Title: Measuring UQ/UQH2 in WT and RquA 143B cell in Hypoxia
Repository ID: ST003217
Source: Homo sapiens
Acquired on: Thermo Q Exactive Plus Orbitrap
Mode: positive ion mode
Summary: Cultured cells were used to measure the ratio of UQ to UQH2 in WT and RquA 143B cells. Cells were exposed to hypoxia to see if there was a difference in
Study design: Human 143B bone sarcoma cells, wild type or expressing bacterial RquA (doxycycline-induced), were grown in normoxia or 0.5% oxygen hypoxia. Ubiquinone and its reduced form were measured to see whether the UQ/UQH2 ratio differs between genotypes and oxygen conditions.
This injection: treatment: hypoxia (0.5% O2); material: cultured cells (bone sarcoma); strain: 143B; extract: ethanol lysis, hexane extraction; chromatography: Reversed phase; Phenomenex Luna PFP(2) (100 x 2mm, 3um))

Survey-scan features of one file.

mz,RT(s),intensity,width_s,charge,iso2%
691.542,1,4.3e4,1,-,-
728.536,1,6.0e4,1,-,-
794.063,1,3.7e4,1,-,-
717.532,2,9.3e4,1,-,-
717.570,2,1.1e5,1,-,-
804.680,2,4.1e4,1,-,-
894.690,2,4.2e4,9,-,-
783.050,2,4.2e4,2,-,-
746.383,2,9.6e4,1,-,-
804.548,3,7.2e4,1,-,-
807.608,3,6.8e4,1,-,-
841.687,3,6.7e4,1,-,-
774.057,3,4.2e4,3,-,-
633.635,3,3.4e4,2,-,-
647.456,4,3.7e4,6,-,-
847.658,4,3.6e4,1,-,-
765.612,4,3.6e4,1,-,-
851.673,4,7.1e4,2,-,-
841.706,4,8.4e4,7,-,-
791.571,4,1.0e5,5,-,-
789.051,4,4.3e4,2,-,-
849.658,4,7.2e4,21,-,-
675.517,4,3.9e4,1,-,-
794.062,4,3.6e4,2,-,-
801.055,5,3.9e4,4,-,-
717.548,5,9.7e4,2,-,-
860.641,5,4.2e4,1,-,-
760.957,5,7.2e4,2,-,-
747.328,5,5.0e4,1,-,-
734.300,5,4.7e4,3,-,-
843.717,5,5.7e4,5,-,-
861.509,5,5.6e4,4,-,-
747.887,5,4.1e4,3,-,-
807.596,6,7.4e4,8,-,-
847.527,6,4.0e4,1,-,-
846.654,6,5.5e4,5,-,-
850.527,6,4.4e4,2,-,-
887.565,6,5.3e4,1,-,-
860.512,6,1.0e5,3,-,-
805.558,6,4.5e4,3,-,-
863.666,6,4.5e4,2,-,-
845.528,6,3.4e4,1,-,-
842.677,6,9.9e4,3,-,-
746.324,7,9.4e4,3,-,-
765.611,7,3.7e4,2,-,-
854.708,7,3.5e4,3,-,-
632.637,7,8.2e4,7,1,-
851.686,7,7.8e4,2,-,-
841.691,7,6.7e4,2,-,-
789.057,7,4.9e4,1,-,-
663.445,7,6.9e4,1,-,-
846.528,7,5.6e4,3,-,-
774.060,7,3.5e4,5,-,-
778.556,7,9.0e4,16,-,-
765.592,7,5.1e4,1,-,-
876.549,7,4.1e4,2,-,-
782.057,7,4.1e4,1,-,-
804.681,7,4.3e4,4,-,-
720.855,7,3.4e4,2,-,-
791.569,8,9.7e4,2,-,-
746.325,8,9.0e4,1,-,-
760.058,8,4.5e4,5,-,-
860.631,8,6.4e4,3,-,-
775.035,8,4.7e4,3,-,-
789.048,8,3.5e4,4,-,-
842.676,8,1.0e5,3,-,-
734.300,8,4.5e4,1,-,-
647.457,8,1.2e5,0,-,-
765.592,9,4.9e4,2,-,-
738.543,9,4.2e4,1,-,-
841.697,9,7.0e4,3,-,-
791.623,9,8.1e4,4,-,-
851.675,9,7.5e4,1,-,-
738.546,9,4.5e4,4,-,-
633.639,9,3.6e4,3,-,-
760.815,10,1.0e5,1,1,-
804.678,10,4.8e4,4,-,-
846.521,10,4.7e4,3,-,-
805.556,10,4.7e4,4,-,-
892.679,10,5.3e4,14,-,-
746.887,10,8.0e4,1,1,-
886.526,10,4.6e4,5,-,-
734.300,10,4.4e4,1,-,-
876.549,10,3.5e4,3,-,-
786.486,10,8.8e4,11,-,-
793.061,10,3.9e4,1,-,-
846.526,10,5.9e4,9,-,-
615.623,10,5.0e4,1,-,-
782.051,10,3.6e4,1,-,-
717.563,10,8.1e4,1,-,-
690.540,11,8.7e4,1,-,-
746.379,11,4.6e4,3,-,-
765.598,11,4.4e4,1,-,-
802.066,11,3.4e4,1,-,-
861.514,11,6.1e4,3,-,-
845.536,12,4.4e4,3,-,-
791.571,12,8.7e4,2,-,-
613.613,12,4.5e4,2,-,-
842.674,12,1.0e5,1,-,-
702.533,12,3.6e4,2,-,-
